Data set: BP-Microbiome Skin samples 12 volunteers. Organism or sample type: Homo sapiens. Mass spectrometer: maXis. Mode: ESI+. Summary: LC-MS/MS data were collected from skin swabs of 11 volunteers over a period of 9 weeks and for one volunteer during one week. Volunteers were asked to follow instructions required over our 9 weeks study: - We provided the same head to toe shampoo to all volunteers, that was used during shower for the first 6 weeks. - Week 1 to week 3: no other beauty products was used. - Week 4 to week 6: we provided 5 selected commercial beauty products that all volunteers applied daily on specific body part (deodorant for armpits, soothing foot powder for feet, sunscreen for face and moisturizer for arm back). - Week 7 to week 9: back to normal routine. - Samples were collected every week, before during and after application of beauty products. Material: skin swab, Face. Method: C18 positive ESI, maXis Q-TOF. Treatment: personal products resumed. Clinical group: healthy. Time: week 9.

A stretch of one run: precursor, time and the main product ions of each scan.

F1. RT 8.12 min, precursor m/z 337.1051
80.9485 <57.5>
118.0829 <51.3>
183.2066 <23.9>
200.8656 <23.9>
209.1882 <32.7>
230.8726 <34.5>
265.2193 <31.0>
269.8592 <34.5>
293.1379 <43.4>
294.9309 <26.5>
307.2620 <30.1>
319.0710 <43.4>
319.3232 <50.4>
321.3156 <18.6>
322.1606 <44.2>
335.2647 <8.0>
337.1064 <100.0>

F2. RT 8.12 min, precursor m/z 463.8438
97.1061 <73.0>
116.1253 <57.0>
117.0935 <48.0>
171.1111 <55.0>
173.1556 <69.0>
226.8937 <71.0>
243.1747 <48.0>
267.1945 <65.0>
282.8958 <57.0>
289.2774 <56.0>
297.2722 <100.0>
327.2256 <57.0>
333.2621 <74.0>
405.2073 <55.0>
414.1760 <70.0>
423.3369 <64.0>
429.2842 <50.0>
461.3653 <66.0>

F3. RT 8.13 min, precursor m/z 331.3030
107.9684 <47.9>
166.1061 <36.4>
203.0012 <47.1>
233.1557 <33.1>
251.1691 <33.1>
284.8115 <41.3>
294.8524 <38.0>
302.8214 <48.8>
308.0011 <62.8>
313.2917 <28.9>
329.1848 <39.7>
331.3038 <100.0>

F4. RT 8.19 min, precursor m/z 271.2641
111.1163 <79.4>
117.9620 <77.8>
123.1169 <69.8>
223.9776 <68.3>
263.9129 <100.0>

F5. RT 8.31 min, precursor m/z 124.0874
123.0310 <23.9>
124.0351 <22.3>
124.0629 <20.8>
124.0878 <100.0>

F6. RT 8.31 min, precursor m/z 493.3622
99.0790 <48.1>
103.1184 <48.9>
116.1104 <48.1>
119.1179 <56.4>
120.9299 <46.6>
131.0766 <53.4>
173.1540 <48.9>
175.1314 <49.6>
176.1385 <51.9>
185.1367 <94.0>
199.0751 <43.6>
200.1423 <56.4>
218.9340 <42.8>
231.1900 <53.4>
251.1000 <43.6>
272.1961 <100.0>
324.2982 <50.4>
405.3357 <53.4>

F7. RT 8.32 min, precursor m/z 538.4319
135.1036 <20.4>
146.0929 <20.4>
162.9064 <22.1>
173.0854 <18.0>
175.0078 <18.4>
185.8911 <19.0>
246.1288 <22.1>
264.2362 <29.9>
264.2700 <21.4>
312.1740 <33.3>
323.7364 <19.4>
402.2758 <22.8>
411.2928 <21.4>
429.1034 <20.1>
493.4019 <33.7>
494.4203 <17.7>
535.3470 <17.7>
538.4290 <100.0>

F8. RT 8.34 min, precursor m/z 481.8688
173.1520 <100.0>
175.1343 <32.9>
185.0246 <28.9>
185.1327 <38.9>
219.1515 <30.9>
229.0096 <30.9>
231.1990 <41.6>
233.1799 <30.9>
239.1522 <34.2>
269.7253 <91.9>
308.2558 <37.6>
322.9282 <28.9>
381.3238 <42.3>
394.7948 <30.9>
398.1356 <38.3>
435.3559 <28.2>
467.3767 <28.9>
479.3657 <34.2>

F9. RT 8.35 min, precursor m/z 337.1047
121.0981 <18.6>
123.1201 <19.9>
163.1447 <12.8>
183.1365 <21.2>
188.9060 <20.8>
268.8672 <10.2>
291.1873 <12.8>
291.2585 <20.8>
310.8999 <21.7>
318.8471 <21.7>
319.2768 <31.9>
335.2955 <20.3>
337.1092 <100.0>

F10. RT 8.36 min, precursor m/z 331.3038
87.0511 <62.9>
124.1225 <49.1>
145.0973 <51.7>
147.0843 <56.1>
149.0594 <100.0>
151.0257 <7.8>
194.0581 <42.2>
218.8778 <58.6>
219.1190 <13.8>
269.2943 <44.8>
280.1638 <53.5>
297.2019 <39.6>
309.8842 <20.7>
315.1097 <31.9>
331.3018 <60.4>

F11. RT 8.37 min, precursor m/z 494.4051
86.0672 <23.2>
89.0583 <32.5>
115.1108 <52.1>
116.1167 <20.4>
173.1546 <20.0>
177.1071 <18.6>
185.1327 <38.6>
207.1717 <19.3>
212.1340 <18.6>
214.1652 <34.6>
234.1766 <20.7>
243.1732 <37.9>
267.1457 <43.6>
352.3440 <22.9>
449.3848 <56.4>
450.3817 <32.5>
454.4625 <18.9>
494.4067 <100.0>

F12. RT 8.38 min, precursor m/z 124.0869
81.0683 <21.3>
107.0676 <48.2>
124.0891 <100.0>

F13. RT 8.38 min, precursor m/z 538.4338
125.0634 <50.0>
133.0862 <100.0>
166.1291 <58.6>
184.9002 <51.0>
217.0817 <52.9>
225.2139 <51.0>
263.1610 <52.9>
300.2909 <57.7>
301.2804 <62.5>
342.8820 <55.8>
376.1287 <49.0>
400.8055 <49.0>
425.3187 <60.6>
451.3277 <49.0>
453.1497 <54.8>
495.3790 <57.7>
520.4479 <50.0>
536.3680 <77.9>

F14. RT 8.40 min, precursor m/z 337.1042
95.0930 <31.0>
135.1151 <25.6>
162.9038 <36.9>
165.1647 <34.5>
169.1251 <38.7>
169.1613 <26.8>
190.8923 <31.0>
201.8615 <20.8>
205.1596 <22.0>
212.8644 <22.0>
217.0409 <30.3>
242.8371 <28.0>
275.2679 <26.8>
280.7834 <20.8>
294.1122 <37.5>
317.2911 <31.0>
328.2118 <26.8>
337.1041 <100.0>

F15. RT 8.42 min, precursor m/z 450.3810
90.9747 <34.9>
128.9527 <34.2>
161.0822 <40.3>
184.8950 <29.5>
195.1242 <90.6>
239.1433 <34.9>
295.0370 <36.9>
299.2888 <35.6>
308.8917 <30.2>
405.3526 <28.9>
405.4238 <29.5>
407.3474 <30.9>
408.3872 <35.6>
412.8303 <33.5>
420.3934 <51.7>
433.3512 <29.5>
434.3595 <29.5>
450.3843 <100.0>

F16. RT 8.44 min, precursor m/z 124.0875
83.0638 <25.5>
124.0890 <100.0>

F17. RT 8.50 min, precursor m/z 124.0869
93.8564 <22.8>
124.0875 <100.0>

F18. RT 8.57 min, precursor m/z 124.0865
82.9967 <3.4>
124.0855 <100.0>

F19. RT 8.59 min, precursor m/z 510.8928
114.0864 <60.2>
115.1110 <89.8>
117.0913 <54.1>
133.0915 <58.2>
135.0988 <56.1>
163.0738 <63.3>
203.1598 <53.1>
226.9716 <73.5>
231.1977 <90.8>
233.1725 <53.1>
284.2582 <52.1>
301.2080 <58.2>
308.8984 <56.1>
311.2261 <58.2>
381.3339 <63.3>
468.2367 <56.1>
471.1059 <54.1>
509.3738 <100.0>

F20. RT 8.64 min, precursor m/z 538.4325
117.0999 <45.5>
169.2000 <33.3>
173.1585 <30.1>
184.8955 <32.7>
200.9473 <30.1>
262.0400 <32.7>
264.2748 <38.5>
283.1867 <45.5>
298.2894 <42.9>
333.2585 <38.5>
361.2092 <31.4>
419.3095 <32.1>
490.4933 <50.0>
497.2082 <36.5>
502.4435 <33.3>
513.3793 <34.0>
534.3259 <40.4>
538.4308 <100.0>

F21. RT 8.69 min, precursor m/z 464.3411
90.9784 <40.1>
99.1145 <37.6>
149.0620 <100.0>
153.1243 <34.6>
158.9647 <27.8>
177.0041 <28.4>
204.9803 <38.9>
206.1203 <32.1>
226.9657 <29.0>
256.9295 <31.5>
265.0304 <32.7>
284.8050 <32.1>
387.1656 <27.8>
421.3434 <46.3>
442.3106 <30.2>
448.3725 <38.3>
449.3742 <29.0>
464.3454 <58.6>

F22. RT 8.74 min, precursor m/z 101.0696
101.0756 <100.0>

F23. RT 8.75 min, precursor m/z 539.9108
115.1137 <41.4>
117.0924 <75.2>
118.9052 <40.0>
128.0579 <40.7>
173.1521 <100.0>
175.1364 <62.1>
185.1308 <61.4>
206.9086 <50.3>
231.1956 <75.2>
233.1799 <43.5>
235.1908 <40.0>
243.1720 <51.0>
249.2101 <40.0>
329.2929 <40.7>
455.2427 <42.1>
497.4076 <44.1>
519.4235 <40.0>
521.8865 <42.1>

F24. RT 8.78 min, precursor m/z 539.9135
115.1096 <64.8>
158.9622 <30.3>
173.1517 <100.0>
174.1435 <47.3>
184.8922 <38.2>
232.1915 <35.8>
233.1785 <30.3>
243.1717 <37.0>
258.8224 <44.2>
285.8089 <30.9>
299.2861 <33.3>
301.1357 <44.2>
307.2656 <40.0>
326.8878 <40.6>
348.2887 <30.9>
471.3133 <41.2>
475.7602 <30.3>
537.4113 <30.9>

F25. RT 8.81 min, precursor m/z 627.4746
99.0789 <100.0>
157.1195 <38.9>
184.8922 <42.9>
195.1259 <37.6>
197.1583 <34.9>
226.9447 <38.3>
245.1161 <34.9>
255.0751 <45.6>
266.1915 <38.9>
283.2570 <37.6>
284.8107 <38.3>
308.9719 <36.9>
315.2018 <40.9>
345.9479 <39.6>
367.2834 <36.2>
447.3333 <36.9>
493.9070 <35.6>
624.5342 <38.9>

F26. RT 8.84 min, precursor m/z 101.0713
82.9352 <41.8>
101.0703 <100.0>

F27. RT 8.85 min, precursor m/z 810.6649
162.0526 <13.0>
200.9532 <11.1>
215.0005 <9.9>
226.9569 <9.5>
227.2073 <20.3>
253.2181 <9.7>
255.2318 <100.0>
256.2340 <15.0>
268.8188 <11.6>
284.8119 <8.7>
334.8140 <11.8>
344.9729 <10.4>
346.7918 <10.9>
391.2092 <11.4>
447.7501 <8.9>
467.7213 <8.9>
550.4840 <9.0>
810.6661 <40.6>

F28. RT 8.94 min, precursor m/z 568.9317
81.0289 <37.8>
115.1138 <98.2>
117.0883 <37.8>
173.1537 <90.1>
174.1599 <100.0>
175.1352 <59.9>
184.8866 <38.4>
185.1381 <36.0>
231.1962 <62.8>
233.1646 <41.9>
263.2366 <50.6>
270.2249 <36.6>
280.2675 <50.0>
450.7112 <40.1>
534.4754 <36.6>
551.5562 <41.3>
552.4993 <66.3>
554.5201 <38.4>

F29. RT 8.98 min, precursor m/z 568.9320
115.1126 <92.2>
121.1005 <38.5>
173.1555 <95.0>
175.1314 <100.0>
215.1416 <39.1>
250.2201 <34.6>
253.1676 <37.4>
269.7208 <35.7>
270.2221 <35.2>
277.1844 <33.5>
291.2245 <33.5>
300.2293 <38.0>
307.2398 <48.6>
363.2868 <39.1>
395.3288 <35.2>
431.0122 <33.5>
552.4948 <89.9>
553.5007 <68.2>

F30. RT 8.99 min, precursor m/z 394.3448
90.9785 <31.4>
149.0221 <14.3>
158.9598 <18.8>
167.0325 <21.2>
168.0437 <18.8>
172.1178 <23.7>
182.8975 <27.8>
226.9526 <33.5>
249.9170 <28.2>
256.9615 <16.3>
282.2178 <16.3>
323.2652 <18.8>
324.2589 <20.8>
346.7844 <15.5>
351.2148 <20.8>
376.3066 <15.5>
377.3335 <21.2>
394.3475 <100.0>

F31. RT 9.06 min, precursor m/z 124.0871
91.8889 <1.6>
124.0864 <100.0>

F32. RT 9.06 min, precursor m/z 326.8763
74.9350 <3.0>
90.9765 <100.0>
118.0938 <29.3>
144.9969 <25.4>
158.9625 <40.8>
186.2163 <26.9>
231.8857 <23.9>
231.9886 <23.4>
238.9188 <27.9>
261.8985 <9.0>
263.8861 <19.9>
281.8904 <29.3>
285.2885 <24.4>
285.8089 <19.9>
300.8736 <27.4>
304.9214 <25.9>
309.2235 <17.4>
311.1877 <19.4>

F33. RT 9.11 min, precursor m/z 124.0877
123.0958 <16.9>
124.0362 <9.9>
124.0862 <100.0>

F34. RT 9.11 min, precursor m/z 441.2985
80.9449 <26.0>
107.9643 <20.0>
119.9938 <36.3>
158.9659 <29.3>
158.9948 <26.5>
211.0728 <19.5>
226.9496 <25.6>
227.8980 <21.4>
232.8644 <19.5>
243.2523 <21.4>
262.9128 <28.4>
303.0151 <21.4>
314.7537 <24.2>
353.1768 <25.6>
397.7431 <25.6>
401.0524 <24.2>
439.3804 <27.9>
441.3042 <100.0>

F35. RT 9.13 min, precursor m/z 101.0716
98.0034 <100.0>

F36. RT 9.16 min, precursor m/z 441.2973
107.9677 <100.0>
115.0823 <79.0>
123.0773 <58.0>
139.0672 <74.1>
184.8949 <74.1>
210.1208 <67.9>
212.1949 <58.0>
216.9258 <83.9>
228.9015 <64.2>
274.8821 <69.2>
284.9257 <59.3>
285.8156 <74.1>
316.1519 <54.3>
358.7276 <74.1>
372.9051 <63.0>
373.2391 <59.3>
393.8121 <55.6>
426.3896 <65.5>

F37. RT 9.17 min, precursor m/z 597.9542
115.1103 <50.0>
117.0958 <69.4>
118.0961 <38.2>
120.9868 <40.0>
173.1524 <100.0>
174.1606 <34.1>
175.1342 <39.4>
213.1402 <54.1>
226.9502 <57.1>
257.1368 <37.1>
286.8519 <38.2>
286.9058 <35.3>
291.2221 <34.1>
327.1290 <32.9>
364.1436 <33.5>
365.2825 <53.5>
427.7457 <33.5>
482.4048 <34.1>

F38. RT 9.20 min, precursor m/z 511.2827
91.9005 <19.0>
107.9624 <16.5>
142.9384 <100.0>
144.9492 <19.7>
160.9486 <17.1>
184.8860 <17.1>
195.1512 <20.9>
221.1340 <16.8>
226.9545 <20.0>
231.1359 <16.2>
300.7947 <18.7>
309.1576 <18.4>
343.7925 <15.6>
352.8024 <16.2>
377.7891 <15.9>
471.1068 <33.0>
509.3681 <20.3>
509.5580 <17.5>

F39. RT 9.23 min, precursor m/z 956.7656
116.0847 <42.1>
164.9203 <53.3>
177.1100 <47.4>
219.1282 <35.5>
225.2171 <39.5>
233.1801 <43.4>
255.2281 <86.2>
269.2455 <100.0>
271.2654 <36.2>
323.3073 <44.7>
369.7969 <37.5>
403.2532 <36.9>
485.8074 <37.5>
595.2864 <44.1>
678.4597 <43.4>
842.2915 <40.1>
899.5892 <38.8>
949.0162 <46.7>

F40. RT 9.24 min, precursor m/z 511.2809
101.0636 <18.8>
142.9394 <100.0>
143.9384 <15.1>
177.1152 <14.2>
177.1602 <15.6>
184.9003 <17.7>
190.9060 <19.4>
192.1495 <15.3>
215.2027 <17.7>
226.9553 <20.2>
239.1524 <37.1>
283.1769 <14.2>
306.9660 <14.8>
374.8809 <16.1>
400.8974 <16.1>
493.4744 <16.7>
509.3823 <14.8>
511.2871 <19.1>

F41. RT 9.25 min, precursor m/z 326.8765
90.9774 <19.4>
158.9635 <100.0>
194.0778 <9.2>
220.9003 <28.6>
239.8785 <24.8>
248.1225 <4.4>
253.1516 <27.2>
256.8849 <22.3>
260.8509 <22.3>
261.9051 <17.0>
264.8926 <26.2>
267.1070 <18.0>
282.8358 <25.7>
306.0160 <2.9>
306.8720 <18.0>
309.2324 <35.9>
325.2224 <13.1>
325.3263 <24.3>

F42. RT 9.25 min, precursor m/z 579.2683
117.0850 <13.8>
142.9373 <37.6>
144.9371 <17.6>
161.1351 <14.5>
164.9227 <100.0>
166.9198 <12.9>
182.9340 <12.9>
184.8895 <14.8>
243.0943 <15.5>
273.1184 <15.0>
291.2216 <22.1>
353.2666 <14.5>
413.8567 <14.5>
464.7078 <14.5>
511.2649 <13.1>
568.9282 <16.2>
569.4404 <15.2>
576.4857 <18.6>

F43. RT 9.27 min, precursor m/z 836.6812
109.1013 <13.3>
220.2093 <13.1>
253.2134 <33.5>
267.2332 <27.6>
273.1873 <15.5>
281.2477 <100.0>
281.2805 <14.1>
282.2488 <43.8>
301.2794 <17.6>
324.1798 <13.3>
328.8783 <13.3>
542.3098 <12.5>
551.5379 <14.5>
576.5110 <15.1>
594.0741 <13.5>
832.3568 <12.5>
834.6917 <14.5>
836.6756 <85.5>

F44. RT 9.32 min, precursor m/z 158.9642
90.9760 <100.0>
91.0410 <13.4>
102.0894 <25.1>
135.9552 <11.3>

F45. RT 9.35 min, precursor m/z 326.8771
90.9758 <100.0>
112.1161 <19.9>
124.9035 <2.6>
127.1485 <19.0>
132.9884 <22.9>
158.9654 <64.1>
162.9013 <15.1>
176.1773 <19.9>
184.8895 <29.0>
235.9001 <29.9>
267.1005 <16.5>
279.8981 <16.9>
283.8965 <17.7>
305.9221 <23.4>
308.3363 <32.0>
309.2201 <20.3>
325.2044 <19.5>
325.2618 <16.0>

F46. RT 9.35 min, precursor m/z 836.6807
89.0602 <26.3>
116.1126 <20.5>
169.1923 <19.2>
175.1287 <19.2>
215.1618 <20.5>
222.8813 <23.4>
269.2490 <19.6>
281.2490 <59.0>
282.2483 <47.8>
286.1888 <22.1>
293.2504 <23.4>
309.2776 <22.4>
405.2996 <30.4>
426.7428 <20.8>
426.8345 <21.5>
550.5070 <20.8>
834.7045 <40.1>
836.6763 <100.0>

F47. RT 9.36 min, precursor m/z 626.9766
90.9765 <52.7>
97.1041 <49.6>
115.0844 <46.6>
117.0884 <74.8>
133.0847 <45.8>
173.1551 <46.6>
174.1566 <48.1>
222.8766 <83.2>
226.9488 <71.8>
231.1961 <51.1>
243.1698 <82.4>
261.7120 <55.7>
269.7199 <100.0>
298.7367 <48.9>
330.2389 <49.6>
348.2738 <47.3>
425.3230 <55.7>
623.4616 <51.9>

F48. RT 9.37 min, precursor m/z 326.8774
90.9769 <80.3>
91.0334 <7.6>
147.1375 <3.3>
158.9626 <100.0>
161.0140 <21.9>
162.9063 <22.9>
176.9724 <30.1>
190.8977 <20.8>
193.0102 <33.9>
235.8987 <21.9>
241.1208 <20.2>
243.8790 <34.4>
258.8192 <30.1>
261.9017 <16.9>
267.1329 <20.2>
281.9070 <21.3>
310.2458 <27.3>
314.7925 <8.7>

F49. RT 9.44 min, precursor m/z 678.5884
133.0915 <24.7>
142.9395 <33.9>
144.9370 <12.7>
210.9428 <12.9>
227.2292 <14.1>
253.1990 <12.7>
255.2321 <81.5>
264.8482 <19.1>
283.2623 <17.5>
284.2683 <26.2>
310.8509 <20.4>
328.0785 <12.9>
335.8802 <16.6>
339.1195 <14.3>
344.7931 <13.7>
511.2830 <19.3>
675.5314 <14.6>
678.5902 <100.0>

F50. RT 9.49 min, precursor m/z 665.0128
115.1111 <100.0>
164.0782 <27.9>
166.9152 <28.4>
173.1531 <30.2>
231.1958 <51.6>
243.1719 <34.9>
244.1928 <31.2>
250.2093 <27.0>
270.2220 <30.7>
272.1994 <26.5>
283.2606 <42.3>
326.8745 <27.4>
366.2899 <32.1>
405.3260 <38.6>
430.9254 <30.2>
656.0005 <30.2>
662.9996 <29.8>
665.0107 <80.5>

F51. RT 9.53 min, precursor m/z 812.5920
89.0584 <33.0>
133.0894 <36.9>
173.1578 <46.3>
195.1233 <37.4>
227.1965 <39.9>
243.1719 <32.5>
269.2578 <34.0>
270.2319 <45.8>
272.2005 <37.9>
281.2585 <33.0>
283.2736 <56.7>
378.8405 <32.5>
405.3198 <39.9>
809.6127 <72.4>
809.6825 <41.4>
810.1197 <66.5>
810.6082 <64.0>
812.5969 <100.0>

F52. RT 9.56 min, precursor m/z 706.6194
85.0376 <28.1>
89.0603 <36.2>
133.0802 <28.6>
137.1307 <29.5>
184.8958 <32.4>
209.0275 <28.1>
255.2300 <40.0>
268.2390 <32.9>
283.2655 <100.0>
284.2675 <56.2>
289.0885 <38.6>
343.7813 <30.5>
389.2496 <33.8>
510.8068 <28.6>
683.9494 <31.0>
704.1483 <30.0>
704.6479 <50.0>
706.6208 <59.0>

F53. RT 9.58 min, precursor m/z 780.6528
123.1148 <19.1>
133.0841 <36.9>
173.1194 <25.8>
226.9538 <19.5>
233.1741 <19.8>
241.2127 <29.2>
242.2223 <27.2>
247.0966 <19.8>
255.2275 <21.1>
267.0908 <19.8>
269.2487 <100.0>
270.2499 <33.9>
284.9158 <22.5>
309.2761 <30.5>
436.7387 <20.1>
436.8509 <23.5>
778.1432 <20.8>
780.6595 <59.4>

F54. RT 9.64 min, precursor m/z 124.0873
123.0922 <11.7>
123.9655 <10.5>
124.0356 <5.4>
124.0869 <100.0>
124.1293 <2.9>

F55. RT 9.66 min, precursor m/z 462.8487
82.9895 <44.7>
90.9822 <44.0>
158.9635 <100.0>
175.0393 <38.0>
184.8950 <34.0>
222.9170 <28.7>
226.9523 <90.7>
226.9928 <34.7>
227.9582 <29.3>
256.9551 <32.7>
265.1936 <30.7>
294.9550 <31.3>
326.8952 <36.7>
327.0713 <33.3>
354.8415 <35.3>
421.3436 <34.7>
447.3924 <35.3>
460.2619 <32.7>

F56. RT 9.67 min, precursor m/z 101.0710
89.0039 <8.8>
101.0720 <100.0>

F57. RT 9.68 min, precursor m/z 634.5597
95.0814 <20.9>
226.9477 <38.3>
243.9318 <18.1>
255.2345 <100.0>
256.2368 <37.6>
260.8412 <21.6>
269.2474 <20.9>
283.2125 <20.2>
283.2550 <25.8>
283.2906 <20.2>
284.2650 <32.8>
312.8346 <18.5>
424.7698 <25.1>
475.7386 <25.8>
540.9775 <19.9>
619.7000 <18.8>
632.4633 <18.8>
634.5626 <51.6>

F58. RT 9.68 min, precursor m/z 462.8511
90.9766 <22.2>
98.9800 <18.1>
113.1372 <24.9>
158.9630 <36.5>
184.8895 <34.1>
226.9530 <100.0>
252.8702 <20.8>
256.8912 <16.0>
256.9709 <16.0>
273.8580 <17.4>
284.8150 <18.4>
294.9310 <28.3>
296.8630 <15.7>
350.8961 <21.5>
392.8817 <15.7>
447.3459 <17.1>
460.2062 <15.7>
460.7949 <19.1>

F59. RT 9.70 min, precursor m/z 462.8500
82.9877 <35.5>
90.9725 <30.3>
113.1351 <39.5>
127.1507 <63.8>
158.9608 <57.2>
161.0216 <44.1>
180.8732 <41.5>
181.9522 <37.5>
184.8895 <40.8>
224.8652 <31.6>
226.9488 <100.0>
226.9847 <36.8>
258.8960 <36.8>
312.8381 <29.6>
345.7964 <37.5>
352.7922 <34.9>
418.7929 <34.2>
453.9248 <28.3>

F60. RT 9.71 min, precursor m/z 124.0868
105.9557 <8.6>
124.0873 <100.0>

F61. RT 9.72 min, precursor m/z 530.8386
101.0696 <39.3>
184.8949 <35.9>
191.1560 <45.5>
208.9066 <34.5>
209.9163 <31.7>
219.1399 <38.6>
226.9551 <100.0>
227.9551 <49.7>
245.0975 <36.5>
251.1597 <44.1>
284.8083 <40.7>
298.8666 <30.3>
352.9378 <31.0>
384.7443 <42.1>
392.7950 <38.6>
418.8580 <31.0>
460.7522 <33.1>
464.6777 <33.8>

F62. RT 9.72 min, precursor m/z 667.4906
101.0975 <39.4>
159.1252 <32.8>
167.1891 <38.3>
173.1548 <100.0>
205.1055 <30.1>
235.1482 <31.2>
250.1872 <32.8>
281.7035 <39.9>
294.9583 <37.2>
298.7415 <39.4>
315.2971 <30.6>
320.2867 <32.3>
328.7775 <41.5>
362.9283 <53.0>
446.3164 <30.1>
542.8656 <32.8>
665.0077 <32.3>
665.5412 <41.0>

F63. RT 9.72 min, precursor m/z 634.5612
133.0859 <68.1>
158.9672 <50.7>
226.9495 <55.1>
242.2179 <46.4>
255.2313 <100.0>
256.2340 <78.3>
282.2476 <42.0>
283.2638 <81.9>
290.2657 <58.0>
294.8695 <50.0>
297.2810 <47.8>
358.2684 <47.8>
462.9182 <49.3>
557.4503 <42.7>
594.3214 <42.7>
631.8885 <42.7>
632.4320 <42.7>
634.5682 <81.2>

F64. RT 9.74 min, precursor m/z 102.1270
102.0894 <28.9>
102.1256 <100.0>

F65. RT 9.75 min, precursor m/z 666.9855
158.9662 <41.0>
173.1576 <37.8>
175.1384 <41.0>
207.1432 <40.4>
216.9383 <38.5>
226.9484 <100.0>
242.9331 <37.8>
272.7078 <34.6>
284.2825 <44.2>
296.8835 <40.4>
310.2801 <37.2>
362.9248 <55.8>
446.8247 <37.2>
498.9164 <36.5>
621.4183 <34.6>
654.4481 <42.9>
664.5510 <34.6>
666.9884 <35.9>

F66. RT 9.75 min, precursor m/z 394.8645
89.0621 <27.1>
90.9755 <59.1>
129.0926 <17.2>
133.0824 <30.1>
158.9636 <81.3>
175.9610 <35.0>
200.9586 <24.6>
210.1324 <22.2>
223.0950 <24.6>
223.8795 <27.6>
226.9502 <100.0>
226.9896 <25.1>
227.8770 <21.7>
282.8290 <26.1>
322.2552 <21.7>
369.2022 <20.2>
375.8590 <24.6>
378.8054 <21.2>

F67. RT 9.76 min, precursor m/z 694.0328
87.0466 <34.3>
115.1124 <100.0>
173.1559 <48.1>
174.1595 <44.9>
190.9052 <48.1>
226.9660 <32.4>
231.1979 <38.0>
233.1747 <37.0>
248.1980 <32.4>
255.2341 <49.5>
272.6984 <33.3>
278.7257 <31.5>
298.7414 <56.0>
304.8213 <32.4>
328.7672 <35.2>
394.7957 <32.4>
596.4906 <32.9>
694.0350 <51.4>

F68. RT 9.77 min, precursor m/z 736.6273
133.0849 <28.9>
137.1284 <26.3>
175.1368 <30.6>
226.9527 <66.4>
241.2186 <28.0>
255.2333 <39.6>
257.2486 <31.0>
269.2504 <100.0>
283.2649 <62.1>
291.7209 <27.1>
300.8051 <29.3>
310.2771 <25.9>
312.8737 <31.0>
505.3598 <28.4>
545.3936 <34.9>
589.3074 <26.3>
702.5514 <26.7>
736.6244 <61.2>

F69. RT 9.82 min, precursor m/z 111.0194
108.5167 <100.0>

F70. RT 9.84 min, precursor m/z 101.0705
88.2498 <16.2>
101.0699 <100.0>

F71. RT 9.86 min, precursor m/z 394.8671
90.9750 <91.9>
123.1170 <25.4>
158.8469 <33.0>
158.9635 <51.8>
172.1216 <26.4>
180.0640 <28.4>
181.9924 <33.5>
183.1420 <17.3>
213.1168 <19.8>
226.9520 <100.0>
227.9550 <28.9>
264.8698 <25.9>
327.0424 <16.2>
366.7769 <14.7>
393.0276 <14.7>
393.2009 <17.3>
393.3073 <18.3>
394.8661 <17.8>

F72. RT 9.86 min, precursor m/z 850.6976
97.0983 <57.1>
133.0801 <40.0>
143.8740 <44.1>
185.9560 <41.8>
256.2304 <42.4>
281.2472 <87.1>
282.2497 <36.5>
283.2641 <86.5>
284.2784 <58.8>
295.2597 <100.0>
310.8371 <54.7>
321.2516 <41.8>
329.9680 <36.5>
337.2588 <41.2>
342.7708 <52.9>
439.2888 <39.4>
716.6998 <37.1>
766.2330 <38.2>

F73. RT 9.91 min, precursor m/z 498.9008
90.9775 <25.9>
158.9656 <43.7>
165.1725 <19.4>
166.0961 <23.5>
184.8883 <22.7>
217.1875 <18.6>
226.9523 <100.0>
239.2387 <23.5>
242.9271 <18.6>
257.2516 <26.3>
275.3044 <18.2>
294.9449 <21.5>
300.0744 <21.9>
320.8600 <25.1>
362.9267 <23.1>
388.8693 <19.4>
430.9132 <39.7>
451.3596 <27.9>

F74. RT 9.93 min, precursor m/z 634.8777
157.1030 <16.1>
158.9648 <32.7>
185.1113 <18.5>
217.0820 <20.0>
226.9522 <100.0>
227.1965 <16.7>
242.2583 <17.0>
256.9583 <16.1>
294.9345 <19.4>
298.8634 <16.7>
336.9159 <17.6>
362.9355 <53.3>
374.1309 <18.2>
421.0009 <25.1>
430.9146 <33.9>
498.8799 <16.4>
498.9111 <44.2>
566.8818 <15.8>
